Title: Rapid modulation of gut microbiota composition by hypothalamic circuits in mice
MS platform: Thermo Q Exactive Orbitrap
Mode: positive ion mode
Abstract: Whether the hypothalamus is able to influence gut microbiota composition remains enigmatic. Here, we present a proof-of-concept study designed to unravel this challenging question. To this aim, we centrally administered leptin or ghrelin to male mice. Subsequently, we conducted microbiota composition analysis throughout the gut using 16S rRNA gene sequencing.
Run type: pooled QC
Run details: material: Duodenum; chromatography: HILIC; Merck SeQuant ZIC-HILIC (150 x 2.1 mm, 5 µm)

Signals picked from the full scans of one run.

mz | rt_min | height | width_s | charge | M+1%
157.1084 | 11.07 | 1.6e5 | 16 | - | -
204.1230 | 11.07 | 1.0e5 | 16 | - | -
404.2129 | 11.07 | 7.6e4 | 16 | - | -
140.0817 | 11.07 | 5.9e4 | 19 | - | -
64.0160 | 11.12 | 1.7e6 | 22 | - | -
91.0520 | 11.12 | 1.4e6 | 10 | - | -
90.0574 | 11.12 | 1.1e6 | 19 | - | -
333.1765 | 11.12 | 7.3e5 | 13 | - | -
347.1920 | 11.12 | 6.5e5 | 13 | - | -
90.0513 | 11.12 | 6.0e5 | 13 | - | -
388.2187 | 11.12 | 5.6e5 | 13 | - | -
502.2618 | 11.12 | 5.4e5 | 16 | - | -
258.1446 | 11.12 | 4.5e5 | 10 | - | -
314.1706 | 11.12 | 4.4e5 | 13 | - | -
117.0658 | 11.12 | 3.8e5 | 19 | - | -
306.1657 | 11.12 | 3.4e5 | 10 | - | -
276.1551 | 11.12 | 3.3e5 | 16 | - | -
758.5677 | 11.12 | 2.8e5 | 22 | 1 | 46
70.0652 | 11.12 | 1.9e5 | 29 | - | -
374.2029 | 11.12 | 1.8e5 | 22 | - | -
485.2713 | 11.12 | 1.8e5 | 13 | - | -
368.2290 | 11.12 | 1.6e5 | 13 | - | -
786.5995 | 11.12 | 1.6e5 | 10 | - | -
787.6024 | 11.12 | 1.4e5 | 10 | - | -
81.0420 | 11.12 | 1.3e5 | 16 | - | -
501.2662 | 11.12 | 1.1e5 | 10 | - | -
89.0709 | 11.12 | 1.0e5 | 10 | - | -
782.5685 | 11.12 | 9.3e4 | 19 | - | -
322.1063 | 11.17 | 5.7e5 | 10 | - | -
239.1024 | 11.17 | 5.0e5 | 9 | - | -
688.1558 | 11.17 | 1.8e5 | 22 | - | -
195.1227 | 11.17 | 1.1e5 | 38 | - | -
132.1075 | 11.23 | 3.8e5 | 38 | - | -
304.1500 | 11.23 | 2.2e5 | 22 | - | -
172.0307 | 11.23 | 2.0e5 | 16 | - | -
111.0917 | 11.23 | 1.2e5 | 38 | - | -
79.0430 | 11.23 | 8.1e4 | 25 | - | -
87.0786 | 11.28 | 1.3e6 | 13 | - | -
72.0551 | 11.28 | 1.2e6 | 13 | - | -
115.0504 | 11.28 | 4.7e5 | 13 | - | -
249.1554 | 11.28 | 2.5e5 | 16 | - | -
87.0553 | 11.28 | 2.0e5 | 13 | - | -
495.3277 | 11.28 | 1.3e5 | 16 | - | -
132.0667 | 11.33 | 1.5e6 | 9 | - | -
136.0479 | 11.33 | 6.7e5 | 26 | - | -
175.1076 | 11.33 | 6.6e5 | 16 | - | -
476.3059 | 11.33 | 6.7e4 | 29 | - | -
243.1826 | 11.38 | 7.3e5 | 16 | - | -
67.0418 | 11.38 | 6.0e5 | 138 | - | -
182.9851 | 11.38 | 5.2e5 | 35 | - | -
407.2282 | 11.38 | 4.3e5 | 19 | - | -
204.1342 | 11.38 | 3.2e5 | 38 | - | -
83.0808 | 11.38 | 2.1e5 | 32 | - | -
317.1815 | 11.38 | 1.8e5 | 22 | - | -
462.2189 | 11.38 | 1.7e5 | 19 | - | -
110.0600 | 11.38 | 1.1e5 | 64 | - | -
533.3251 | 11.38 | 9.6e4 | 22 | - | -
100.0756 | 11.44 | 1.4e6 | 58 | - | -
188.1281 | 11.44 | 5.6e5 | 13 | - | -
485.3584 | 11.44 | 3.1e5 | 13 | - | -
133.0986 | 11.44 | 9.0e4 | 39 | - | -
149.0638 | 11.49 | 1.6e6 | 10 | - | -
154.0741 | 11.49 | 7.4e5 | 10 | - | -
144.0477 | 11.49 | 7.1e5 | 13 | - | -
156.9637 | 11.49 | 5.3e5 | 13 | - | -
176.0405 | 11.49 | 2.9e5 | 13 | - | -
84.0441 | 11.49 | 1.7e5 | 10 | - | -
92.0368 | 11.49 | 7.2e4 | 154 | - | -
118.0611 | 11.54 | 7.6e5 | 13 | - | -
83.0577 | 11.54 | 3.8e5 | 29 | - | -
134.0187 | 11.54 | 3.7e5 | 16 | - | -
158.9553 | 11.54 | 2.8e5 | 23 | - | -
352.8974 | 11.54 | 2.4e5 | 13 | - | -
90.9999 | 11.54 | 2.4e5 | 10 | - | -
131.9986 | 11.54 | 2.3e5 | 19 | - | -
176.0657 | 11.54 | 1.9e5 | 23 | - | -
132.0084 | 11.54 | 1.8e5 | 26 | - | -
159.0187 | 11.54 | 1.6e5 | 19 | - | -
227.0444 | 11.54 | 1.5e5 | 19 | - | -
133.0002 | 11.54 | 1.5e5 | 19 | - | -
488.8720 | 11.54 | 1.4e5 | 16 | - | -
292.9383 | 11.54 | 1.4e5 | 19 | - | -
202.0063 | 11.54 | 9.6e4 | 13 | - | -
270.9772 | 11.54 | 7.7e4 | 23 | - | -
199.9906 | 11.60 | 1.7e6 | 19 | - | -
240.9669 | 11.60 | 1.7e6 | 19 | - | -
510.0117 | 11.60 | 1.5e6 | 10 | - | -
376.9416 | 11.60 | 1.3e6 | 19 | - | -
64.0140 | 11.60 | 1.1e6 | 10 | - | -
104.9924 | 11.60 | 1.1e6 | 19 | - | -
106.0393 | 11.60 | 1.1e6 | 19 | - | -
105.0383 | 11.60 | 1.0e6 | 13 | - | -
105.0453 | 11.60 | 1.0e6 | 19 | - | -
91.9799 | 11.60 | 9.5e5 | 19 | - | -
838.8376 | 11.60 | 9.0e5 | 16 | - | -
444.9292 | 11.60 | 8.5e5 | 19 | 1 | 8
65.0130 | 11.60 | 8.5e5 | 19 | - | -
90.9733 | 11.60 | 6.3e5 | 13 | - | -
64.0023 | 11.60 | 6.0e5 | 13 | - | -
64.0186 | 11.60 | 3.7e5 | 19 | - | -
